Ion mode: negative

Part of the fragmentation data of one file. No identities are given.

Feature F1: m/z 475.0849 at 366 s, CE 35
179.076 [10]
295.004 [14]
299.036 [44]
355.124 [100]
356.128 [11]
429.054 [5]

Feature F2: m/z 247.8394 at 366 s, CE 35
79.957 [7]
80.965 [5]
96.960 [5]
166.894 [6]
167.035 [76]
167.882 [6]
167.893 [13]
168.038 [7]
168.066 [6]
168.889 [100]
169.014 [14]
169.050 [8]
179.046 [6]
180.912 [27]
185.892 [100]
203.002 [10]
207.860 [5]
233.984 [19]
247.837 [10]

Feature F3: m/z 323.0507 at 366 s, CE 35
211.012 [100]
212.016 [4]

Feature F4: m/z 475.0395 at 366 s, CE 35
179.057 [11]
294.974 [13]
299.006 [44]
355.089 [100]
356.092 [10]
376.802 [5]
429.013 [5]
438.986 [5]

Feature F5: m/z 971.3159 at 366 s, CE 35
388.055 [4]
582.250 [94]
583.254 [13]
680.218 [5]
829.356 [7]
873.346 [100]
874.349 [24]

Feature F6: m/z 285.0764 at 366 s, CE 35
88.998 [10]
195.072 [100]
196.076 [5]
217.056 [11]
218.104 [5]
242.118 [42]
243.102 [5]
243.159 [5]
248.872 [4]
257.987 [4]
267.009 [15]

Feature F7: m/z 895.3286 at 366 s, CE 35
442.180 [8]
582.250 [100]
583.254 [15]
604.233 [19]
877.317 [14]

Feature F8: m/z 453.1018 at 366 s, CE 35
209.915 [30]
237.912 [5]
240.912 [5]
245.972 [4]
277.947 [10]
295.004 [5]
325.936 [100]
327.952 [12]
330.875 [6]
332.833 [8]
332.870 [13]
354.855 [5]
355.125 [36]
356.128 [5]
374.031 [45]
384.852 [7]
384.913 [7]
397.049 [13]
406.782 [9]
407.084 [12]
409.069 [11]
435.985 [5]

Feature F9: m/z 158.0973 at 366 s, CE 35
74.032 [100]
113.071 [5]
116.082 [50]

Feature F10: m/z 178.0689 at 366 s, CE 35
133.988 [100]

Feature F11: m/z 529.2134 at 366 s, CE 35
308.102 [100]
309.106 [11]

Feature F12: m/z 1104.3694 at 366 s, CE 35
582.251 [100]
583.254 [13]
813.270 [11]
829.357 [7]
873.346 [43]
874.349 [9]
1060.376 [11]

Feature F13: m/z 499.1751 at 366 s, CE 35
180.042 [14]
195.067 [100]
196.071 [4]
216.926 [5]
303.097 [15]
427.055 [13]

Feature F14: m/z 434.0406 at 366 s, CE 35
175.024 [4]
230.012 [28]
232.874 [7]
238.891 [21]
245.843 [4]
251.994 [18]
254.856 [9]
254.981 [32]
256.974 [7]
270.828 [5]
315.001 [16]
315.071 [5]
336.042 [5]
336.845 [8]
355.088 [23]
366.082 [5]
370.754 [7]
387.909 [100]
388.065 [8]
388.912 [9]
388.985 [5]
389.831 [5]

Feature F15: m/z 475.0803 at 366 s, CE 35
179.071 [10]
294.998 [16]
299.031 [53]
355.119 [100]
356.122 [11]
376.833 [5]
429.048 [6]
439.023 [8]

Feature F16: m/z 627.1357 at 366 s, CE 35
476.071 [100]
477.075 [9]
529.167 [31]
530.170 [5]
581.089 [6]
582.083 [5]
584.093 [6]

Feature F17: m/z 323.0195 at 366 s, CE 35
210.991 [100]
211.995 [4]

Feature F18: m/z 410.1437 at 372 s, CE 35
186.855 [8]
232.874 [8]
234.869 [4]
270.828 [8]
275.107 [100]
276.110 [10]
278.914 [5]
281.972 [4]
343.103 [7]
363.911 [10]
363.964 [16]

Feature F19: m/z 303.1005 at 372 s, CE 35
85.036 [7]
95.022 [15]
99.017 [4]
113.034 [100]
175.040 [31]
285.088 [4]

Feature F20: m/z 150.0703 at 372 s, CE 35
93.043 [100]
123.057 [5]

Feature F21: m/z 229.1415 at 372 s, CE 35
127.063 [45]
128.047 [4]
145.076 [43]
167.135 [9]
185.147 [9]
211.129 [100]
212.133 [8]

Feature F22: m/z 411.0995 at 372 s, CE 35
154.042 [4]
161.061 [6]
167.051 [5]
169.067 [27]
241.025 [5]
249.031 [15]
331.135 [100]
332.138 [13]

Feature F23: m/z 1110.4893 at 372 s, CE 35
907.391 [5]
907.892 [4]
958.410 [18]
958.912 [16]
959.414 [7]
999.932 [35]
1000.434 [31]
1000.936 [14]
1008.939 [31]
1009.440 [24]
1009.941 [10]
1029.946 [7]
1030.447 [7]
1050.953 [8]
1051.455 [8]
1059.959 [100]
1060.460 [89]
1060.962 [40]
1071.468 [6]
1071.970 [6]

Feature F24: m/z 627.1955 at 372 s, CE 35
453.081 [10]
476.117 [100]
477.068 [4]
477.121 [14]
529.219 [34]
530.223 [5]
581.147 [5]
582.135 [12]
584.150 [17]

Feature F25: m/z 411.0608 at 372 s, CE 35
161.045 [6]
167.034 [5]
169.050 [26]
241.002 [6]
249.007 [15]
331.103 [100]
332.106 [12]

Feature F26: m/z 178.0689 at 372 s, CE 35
134.015 [100]

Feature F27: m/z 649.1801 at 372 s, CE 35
308.109 [58]
309.113 [6]
428.069 [13]
529.219 [100]
530.222 [16]
582.135 [6]
603.150 [5]
630.250 [6]

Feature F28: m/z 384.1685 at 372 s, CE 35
113.037 [100]
175.043 [84]
208.119 [43]
209.123 [5]
294.026 [14]
304.835 [39]
312.836 [6]
315.858 [31]
316.010 [8]
316.860 [12]
316.919 [23]
322.848 [11]
339.937 [9]
348.005 [4]
356.856 [8]
366.155 [47]
367.160 [7]

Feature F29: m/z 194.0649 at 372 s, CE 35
150.026 [100]

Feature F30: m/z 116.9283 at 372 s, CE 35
59.014 [37]
71.050 [52]
73.029 [100]
74.024 [19]
87.045 [56]
99.008 [23]

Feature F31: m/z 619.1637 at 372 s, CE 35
529.167 [100]
530.170 [16]

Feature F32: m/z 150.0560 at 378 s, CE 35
93.012 [100]

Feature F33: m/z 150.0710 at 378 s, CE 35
92.997 [100]
122.145 [4]
123.036 [14]

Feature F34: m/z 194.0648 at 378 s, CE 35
149.988 [100]

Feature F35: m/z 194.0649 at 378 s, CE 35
150.054 [100]

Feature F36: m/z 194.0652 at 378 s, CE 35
150.008 [100]

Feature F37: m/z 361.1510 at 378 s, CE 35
113.024 [25]
157.013 [10]
166.833 [18]
175.024 [9]
228.033 [8]
260.897 [9]
265.975 [9]
270.828 [15]
271.166 [12]
288.860 [9]
288.960 [13]
292.905 [18]
293.970 [83]
301.129 [15]
315.978 [11]
317.000 [20]
318.007 [18]
322.904 [63]
342.130 [12]
343.139 [100]
344.009 [16]
344.143 [8]

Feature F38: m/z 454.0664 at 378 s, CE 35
192.980 [5]
238.890 [9]
279.098 [8]
356.098 [100]
357.101 [11]
378.081 [14]
382.094 [5]
393.138 [5]
410.038 [42]
411.054 [8]
435.958 [6]
436.957 [6]

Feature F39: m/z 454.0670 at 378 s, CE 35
256.939 [6]
274.949 [16]
325.902 [5]
334.834 [11]
335.042 [5]
356.098 [31]
356.817 [4]
374.805 [9]
408.740 [13]
409.010 [100]
411.024 [11]

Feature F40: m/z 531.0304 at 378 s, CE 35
313.994 [20]
314.997 [4]
335.976 [100]
336.979 [6]
513.194 [4]

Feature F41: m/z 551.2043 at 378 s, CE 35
356.080 [100]

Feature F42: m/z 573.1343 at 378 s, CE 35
378.072 [100]

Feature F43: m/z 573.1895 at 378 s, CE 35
378.000 [100]

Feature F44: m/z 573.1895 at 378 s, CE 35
378.056 [100]

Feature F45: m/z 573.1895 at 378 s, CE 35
378.022 [100]
378.975 [16]

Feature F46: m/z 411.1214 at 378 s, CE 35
194.065 [83]
215.990 [100]
216.967 [9]

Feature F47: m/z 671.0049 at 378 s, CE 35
571.040 [5]
572.042 [9]
573.036 [100]
574.039 [11]

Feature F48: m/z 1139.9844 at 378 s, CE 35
411.163 [7]
499.227 [14]
508.179 [10]
525.206 [9]
595.260 [18]
596.242 [20]
613.270 [100]
614.272 [25]
814.834 [20]
815.333 [18]
815.835 [10]
823.838 [59]
824.339 [42]
824.841 [20]
1023.460 [16]
1043.412 [8]
1116.475 [10]
1116.974 [8]
1121.972 [28]
1122.468 [69]
1122.968 [56]
1123.469 [31]

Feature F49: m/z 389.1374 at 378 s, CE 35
194.034 [100]
194.990 [15]

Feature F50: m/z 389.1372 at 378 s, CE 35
194.053 [100]

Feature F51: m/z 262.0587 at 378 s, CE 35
145.076 [6]
194.064 [29]
216.048 [100]
217.052 [10]

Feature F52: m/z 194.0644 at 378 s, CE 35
150.070 [100]
151.074 [5]

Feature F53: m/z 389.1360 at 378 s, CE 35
150.070 [6]
194.064 [100]
195.068 [8]

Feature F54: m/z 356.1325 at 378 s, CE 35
113.035 [100]
114.039 [6]
165.059 [8]
175.042 [55]
180.084 [29]
318.941 [4]
320.938 [9]
338.120 [6]

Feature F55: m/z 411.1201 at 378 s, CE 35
150.070 [10]
193.000 [4]
194.064 [89]
195.068 [8]
216.048 [100]
217.052 [8]

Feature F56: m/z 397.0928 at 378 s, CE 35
187.007 [7]
220.976 [12]
229.071 [22]
238.891 [9]
254.856 [67]
260.873 [6]
267.135 [4]
267.939 [5]
274.931 [9]
276.821 [8]
277.038 [15]
278.070 [100]
299.125 [4]
300.052 [32]
317.049 [7]
334.984 [5]
336.900 [5]
351.942 [9]
352.036 [6]
352.927 [16]
353.934 [16]
378.128 [10]

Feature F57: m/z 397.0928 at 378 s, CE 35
175.024 [7]
187.006 [8]
220.976 [10]
229.071 [25]
238.891 [9]
246.063 [8]
254.856 [100]
257.947 [8]
260.873 [8]
274.932 [6]
276.821 [7]
277.038 [11]
278.070 [66]
300.052 [22]
317.049 [6]
328.861 [7]
352.036 [6]
352.926 [15]
353.934 [13]
358.945 [15]
360.942 [28]
378.128 [13]

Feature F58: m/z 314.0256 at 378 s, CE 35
96.969 [100]
113.035 [13]
175.041 [5]
194.064 [19]
213.910 [5]
276.995 [6]
296.022 [5]

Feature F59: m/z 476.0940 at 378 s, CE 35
295.004 [13]
300.046 [24]
356.134 [100]
357.137 [13]
378.117 [41]
379.121 [5]

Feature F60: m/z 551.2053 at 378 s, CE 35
356.134 [100]
357.138 [14]

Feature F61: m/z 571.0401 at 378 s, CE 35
472.772 [15]
535.062 [100]
536.065 [14]

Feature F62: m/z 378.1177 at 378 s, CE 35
135.020 [8]
165.060 [13]
178.069 [10]
179.077 [26]
180.085 [39]
190.070 [12]
202.069 [46]
220.083 [26]
222.099 [55]
242.068 [14]
244.083 [18]
252.113 [14]
262.096 [12]
274.097 [23]
316.111 [23]
318.091 [38]
346.088 [23]
348.104 [12]
360.105 [48]
361.112 [15]
363.092 [100]
364.096 [11]

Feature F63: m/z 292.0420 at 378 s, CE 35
96.970 [100]
194.065 [12]
195.085 [6]
213.098 [4]
229.999 [8]
233.035 [7]
245.995 [4]
248.010 [8]
248.940 [7]
